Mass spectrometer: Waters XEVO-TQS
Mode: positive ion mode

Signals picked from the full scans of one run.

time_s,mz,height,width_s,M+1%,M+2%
178,130.864,6.8e6,12,-,-
178,149.563,3.2e6,118,-,-
178,132.977,2.3e6,18,-,-
178,236.203,2.2e6,20,-,-
178,386.738,2.1e6,8,-,-
178,221.347,2.0e6,14,-,-
180,88.405,2.6e6,61,-,-
180,87.124,2.6e6,14,-,-
180,238.893,2.3e6,29,-,-
183,194.389,3.8e6,49,-,-
183,221.604,3.1e6,63,-,-
183,199.319,2.4e6,20,-,-
183,295.753,2.0e6,18,-,-
183,84.818,2.0e6,24,-,-
183,100.829,1.9e6,37,-,-
183,94.873,1.8e6,27,-,-
185,181.710,3.1e6,53,-,-
185,133.809,2.6e6,88,-,-
185,280.962,2.4e6,12,-,-
187,235.819,3.6e6,57,-,-
187,101.277,3.2e6,33,-,-
187,134.130,2.7e6,35,-,-
187,122.090,2.1e6,45,-,-
187,372.972,1.5e6,20,-,-
189,134.194,3.1e6,49,-,-
189,133.938,2.9e6,29,-,-
189,117.607,2.7e6,41,-,-
189,111.139,2.7e6,14,-,-
189,148.474,2.3e6,10,-,-
189,239.149,2.1e6,22,-,-
189,400.759,1.9e6,10,-,-
191,128.494,3.8e6,65,-,-
191,222.884,3.3e6,39,-,-
191,148.538,3.2e6,43,-,-
191,149.307,3.2e6,65,-,-
191,148.666,3.1e6,41,-,-
191,239.021,2.7e6,84,-,-
191,111.331,2.6e6,18,-,-
191,283.075,2.5e6,24,-,-
191,178.956,2.2e6,57,-,-
191,130.159,2.2e6,12,-,-
191,182.350,2.1e6,14,-,-
191,280.898,1.8e6,37,-,-
193,177.099,3.7e6,35,-,-
193,223.268,2.8e6,65,-,-
193,387.058,2.6e6,10,-,-
193,403.000,2.4e6,22,-,-
193,132.721,2.2e6,22,-,-
193,199.384,2.1e6,71,-,-
195,112.100,6.2e6,14,-,-
195,193.684,3.7e6,80,-,-
195,111.267,2.6e6,22,-,-
195,283.203,2.5e6,22,-,-
195,194.453,2.4e6,18,-,-
195,176.651,2.3e6,16,-,-
195,99.484,2.1e6,39,-,-
195,150.395,2.0e6,33,-,-
197,199.191,2.9e6,77,-,-
197,141.110,2.5e6,16,-,-
197,370.987,1.9e6,22,-,-
199,100.765,2.9e6,110,-,-
199,216.801,2.8e6,45,-,-
199,222.500,2.4e6,27,-,-
199,224.485,2.3e6,27,-,-
199,199.063,2.1e6,51,-,-
201,112.356,5.4e6,18,-,-
201,194.773,4.0e6,16,-,-
201,139.189,2.6e6,12,-,-
201,112.740,2.5e6,22,-,-
201,282.947,2.5e6,22,-,-
201,112.868,2.4e6,24,-,-
201,283.139,2.2e6,22,-,-
201,112.932,2.1e6,20,-,-
201,194.581,1.7e6,18,-,-
201,163.011,1.4e6,14,-,-
203,235.051,2.5e6,20,-,-
203,87.508,2.3e6,16,-,-
203,100.637,2.3e6,20,-,-
203,100.701,2.1e6,16,-,-
203,223.653,2.1e6,18,-,-
203,132.913,2.0e6,12,-,-
203,234.859,1.7e6,14,-,-
203,371.179,1.5e6,12,-,-
205,223.717,3.5e6,16,-,-
205,85.203,3.1e6,29,-,-
205,74.443,2.7e6,29,-,-
205,223.589,2.3e6,16,-,-
205,113.317,2.3e6,53,-,-
205,283.011,2.2e6,8,-,-
205,55.935,1.9e6,12,-,-
205,117.543,1.7e6,14,-,-
207,195.349,4.8e6,31,-,-
207,171.464,2.7e6,110,-,-
207,198.999,2.4e6,31,-,-
207,281.026,2.2e6,29,-,-
209,133.681,4.4e6,35,-,-
209,221.091,3.5e6,73,-,-
209,118.376,2.7e6,41,-,-
209,235.947,2.3e6,100,-,-
209,161.346,2.1e6,29,-,-
